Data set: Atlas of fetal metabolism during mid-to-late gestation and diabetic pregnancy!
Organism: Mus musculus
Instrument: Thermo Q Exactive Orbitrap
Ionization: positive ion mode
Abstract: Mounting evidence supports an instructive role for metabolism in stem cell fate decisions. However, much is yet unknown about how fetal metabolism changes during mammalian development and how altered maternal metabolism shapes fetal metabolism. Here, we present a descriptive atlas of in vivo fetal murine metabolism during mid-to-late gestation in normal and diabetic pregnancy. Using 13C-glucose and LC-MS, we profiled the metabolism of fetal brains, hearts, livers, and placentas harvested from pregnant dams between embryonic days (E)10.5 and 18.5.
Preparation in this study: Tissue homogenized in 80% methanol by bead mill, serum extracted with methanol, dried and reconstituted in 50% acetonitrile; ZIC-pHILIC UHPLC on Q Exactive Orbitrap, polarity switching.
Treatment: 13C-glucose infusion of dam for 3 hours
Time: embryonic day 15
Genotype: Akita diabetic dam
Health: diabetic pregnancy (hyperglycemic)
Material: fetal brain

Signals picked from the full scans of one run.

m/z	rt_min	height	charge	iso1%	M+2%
266.1372	2.87	1.9e4	-	-	-
749.5264	2.87	1.7e4	-	-	-
309.3244	2.93	1.2e5	-	-	-
383.2151	2.93	6.1e4	-	-	-
139.0494	2.93	4.2e4	-	-	-
170.0803	2.93	4.0e4	-	-	-
831.5664	2.93	2.5e4	-	-	-
468.1888	2.93	2.4e4	-	-	-
169.0600	2.93	2.2e4	-	-	-
279.1326	2.93	1.8e4	-	-	-
282.3285	2.98	2.0e5	-	-	-
148.1324	2.98	1.5e5	-	-	-
245.1482	2.98	8.5e4	-	-	-
150.0542	2.98	7.0e4	-	-	-
282.3075	2.98	6.7e4	-	-	-
212.0583	2.98	6.3e4	-	-	-
164.0660	2.98	3.2e4	-	-	-
241.1038	2.98	2.8e4	-	-	-
109.0316	2.98	2.6e4	-	-	-
260.1590	2.98	1.8e4	-	-	-
282.2213	3.03	1.3e5	1	27	-
219.0173	3.03	4.1e4	-	-	-
224.0904	3.03	3.4e4	-	-	-
462.1484	3.03	2.9e4	-	-	-
286.1017	3.09	7.3e4	-	-	-
377.1433	3.09	4.0e4	-	-	-
310.3277	3.09	3.4e4	-	-	-
297.1429	3.09	2.7e4	-	-	-
223.0951	3.09	2.5e4	-	-	-
229.0808	3.09	1.9e4	-	-	-
178.0347	3.09	1.7e4	-	-	-
283.1020	3.14	1.6e5	-	-	-
240.1006	3.14	1.1e5	-	-	-
151.0607	3.14	9.9e4	-	-	-
312.1283	3.14	7.3e4	-	-	-
220.0285	3.14	7.2e4	-	-	-
206.0800	3.14	6.4e4	-	-	-
168.1011	3.14	5.5e4	-	-	-
220.0732	3.14	3.6e4	-	-	-
365.2047	3.14	2.5e4	-	-	-
200.1635	3.14	1.7e4	-	-	-
158.0804	3.19	1.2e5	-	-	-
220.1277	3.19	8.5e4	-	-	-
254.1008	3.19	3.3e4	-	-	-
220.1344	3.19	3.1e4	-	-	-
165.0854	3.19	3.1e4	-	-	-
211.1430	3.19	1.9e4	-	-	-
276.1790	3.24	1.4e5	1	17	-
453.1850	3.24	1.3e5	1	19	-
256.1641	3.24	1.0e5	-	-	-
150.1117	3.24	7.5e4	-	-	-
261.1194	3.24	5.0e4	-	-	-
276.1941	3.24	4.2e4	-	-	-
264.0803	3.24	4.1e4	-	-	-
220.1377	3.24	3.5e4	-	-	-
261.0273	3.24	2.8e4	-	-	-
98.0230	3.24	2.7e4	-	-	-
332.1835	3.24	2.1e4	-	-	-
232.1168	3.24	2.0e4	-	-	-
164.0909	3.24	1.9e4	-	-	-
274.1635	3.24	1.8e4	-	-	-
343.2937	3.24	1.8e4	-	-	-
252.0471	3.24	1.6e4	-	-	-
175.1069	3.24	1.6e4	-	-	-
220.0819	3.30	1.5e5	-	-	-
212.0616	3.30	8.3e4	-	-	-
217.0810	3.30	6.1e4	-	-	-
305.1225	3.30	3.1e4	-	-	-
220.0917	3.30	2.8e4	-	-	-
281.2935	3.35	1.2e5	-	-	-
220.2032	3.35	5.8e4	-	-	-
113.0343	3.35	4.3e4	-	-	-
220.1609	3.35	3.9e4	-	-	-
220.1412	3.35	3.1e4	-	-	-
220.0992	3.35	3.0e4	-	-	-
74.0603	3.35	2.9e4	-	-	-
413.3348	3.35	2.4e4	-	-	-
156.9977	3.35	2.2e4	-	-	-
229.1898	3.35	2.1e4	-	-	-
81.0449	3.35	1.5e4	-	-	-
191.1017	3.35	1.2e4	-	-	-
461.2078	3.40	1.6e5	1	22	-
258.0724	3.40	1.5e5	-	-	-
220.1081	3.40	1.5e5	-	-	-
220.1056	3.40	1.3e5	-	-	-
246.1129	3.40	1.2e5	-	-	-
324.0895	3.40	6.8e4	-	-	-
346.0714	3.40	2.3e4	-	-	-
231.1421	3.40	1.9e4	-	-	-
184.0959	3.45	1.2e5	-	-	-
479.1892	3.45	3.0e4	-	-	-
245.1169	3.45	2.4e4	-	-	-
257.1673	3.45	1.5e4	-	-	-
212.0900	3.50	1.4e5	-	-	-
220.1524	3.50	1.4e5	1	9	-
220.1310	3.50	4.5e4	-	-	-
257.1115	3.50	2.1e4	-	-	-
204.0856	3.56	6.6e4	-	-	-
220.1023	3.56	6.2e4	-	-	-
182.0552	3.56	6.2e4	-	-	-
220.0317	3.56	5.8e4	-	-	-
313.1737	3.56	5.7e4	-	-	-
390.2211	3.56	4.1e4	-	-	-
212.0788	3.56	4.0e4	-	-	-
237.1948	3.56	3.2e4	-	-	-
346.1588	3.56	1.7e4	-	-	-
140.0699	3.56	1.2e4	-	-	-
146.0804	3.61	2.3e5	1	9	5
114.0547	3.61	2.3e5	-	-	-
90.0551	3.61	9.5e4	-	-	-
242.1114	3.61	5.2e4	-	-	-
314.0897	3.61	4.8e4	-	-	-
342.2001	3.61	4.8e4	-	-	-
245.0941	3.61	4.5e4	-	-	-
214.0676	3.61	3.0e4	-	-	-
427.1527	3.61	1.9e4	-	-	-
182.0472	3.61	1.8e4	-	-	-
143.0696	3.61	1.5e4	-	-	-
192.0856	3.66	2.2e5	1	10	-
185.0583	3.66	6.2e4	-	-	-
142.0856	3.66	5.1e4	-	-	-
250.1271	3.66	4.1e4	-	-	-
220.0705	3.66	4.0e4	-	-	-
355.1702	3.66	3.3e4	-	-	-
234.9811	3.66	2.5e4	-	-	-
136.0783	3.66	2.2e4	-	-	-
215.1016	3.66	2.0e4	-	-	-
216.1221	3.66	1.5e4	-	-	-
169.0850	3.66	1.5e4	-	-	-
224.1268	3.66	1.3e4	-	-	-
225.1220	3.66	1.3e4	-	-	-
205.9874	3.66	1.2e4	-	-	-
154.0855	3.66	1.1e4	-	-	-
306.1794	3.66	1.1e4	-	-	-
328.1370	3.72	1.6e5	-	-	-
215.1379	3.72	9.4e4	-	-	-
212.1253	3.72	8.1e4	-	-	-
190.0134	3.72	7.3e4	-	-	-
300.1188	3.72	7.2e4	-	-	-
186.0751	3.72	6.8e4	-	-	-
211.9953	3.72	6.0e4	-	-	-
258.1685	3.72	4.9e4	-	-	-
126.0214	3.72	4.7e4	-	-	-
200.0909	3.72	4.5e4	-	-	-
208.0629	3.72	4.2e4	-	-	-
137.0582	3.72	4.0e4	-	-	-
347.1474	3.72	2.3e4	-	-	-
156.0646	3.72	2.2e4	-	-	-
334.1572	3.72	2.2e4	-	-	-
173.0913	3.72	2.2e4	-	-	-
124.0389	3.72	2.1e4	-	-	-
139.0416	3.72	1.9e4	-	-	-
145.0681	3.72	1.8e4	-	-	-
195.0957	3.72	1.7e4	-	-	-
246.1433	3.72	1.7e4	-	-	-
262.1423	3.72	1.6e4	-	-	-
330.1435	3.72	1.5e4	-	-	-
227.9690	3.72	1.3e4	-	-	-
231.1328	3.72	1.3e4	-	-	-
171.0755	3.77	7.7e4	-	-	-
146.1169	3.77	6.2e4	-	-	-
220.0842	3.77	5.4e4	-	-	-
401.0999	3.77	5.1e4	-	-	-
228.2673	3.77	4.6e4	-	-	-
114.0785	3.77	4.6e4	-	-	-
213.0512	3.77	3.6e4	-	-	-
220.1437	3.77	2.7e4	-	-	-
126.0657	3.77	2.4e4	-	-	-
252.0885	3.77	1.9e4	-	-	-
333.1748	3.83	7.5e4	-	-	-
111.0550	3.83	7.5e4	-	-	-
218.1012	3.83	4.5e4	-	-	-
115.0862	3.83	4.3e4	-	-	-
114.0335	3.83	3.3e4	-	-	-
114.0611	3.83	2.4e4	-	-	-
271.2726	3.83	2.1e4	-	-	-
302.3034	3.83	2.1e4	-	-	-
198.0422	3.83	1.9e4	-	-	-
136.0434	3.83	1.6e4	-	-	-
293.2568	3.83	1.5e4	-	-	-
164.0820	3.83	1.4e4	-	-	-
159.0756	3.83	1.2e4	-	-	-
141.0651	3.88	1.3e5	-	-	-
385.1945	3.88	1.2e5	1	21	-
212.0619	3.88	1.1e5	-	-	-
325.1519	3.88	1.0e5	-	-	-
152.0368	3.88	8.0e4	-	-	-
115.0629	3.88	6.4e4	-	-	-
227.1235	3.88	5.0e4	-	-	-
212.1074	3.88	4.2e4	-	-	-
329.1404	3.88	3.5e4	-	-	-
136.0476	3.88	3.0e4	-	-	-
624.2074	3.88	2.3e4	-	-	-
229.2343	3.88	2.2e4	-	-	-
173.0799	3.88	2.1e4	-	-	-
286.1202	3.88	1.8e4	-	-	-
157.1215	3.88	1.2e4	-	-	-
219.1408	3.93	1.4e5	-	-	-
166.1435	3.93	9.8e4	-	-	-
103.0540	3.93	7.6e4	-	-	-
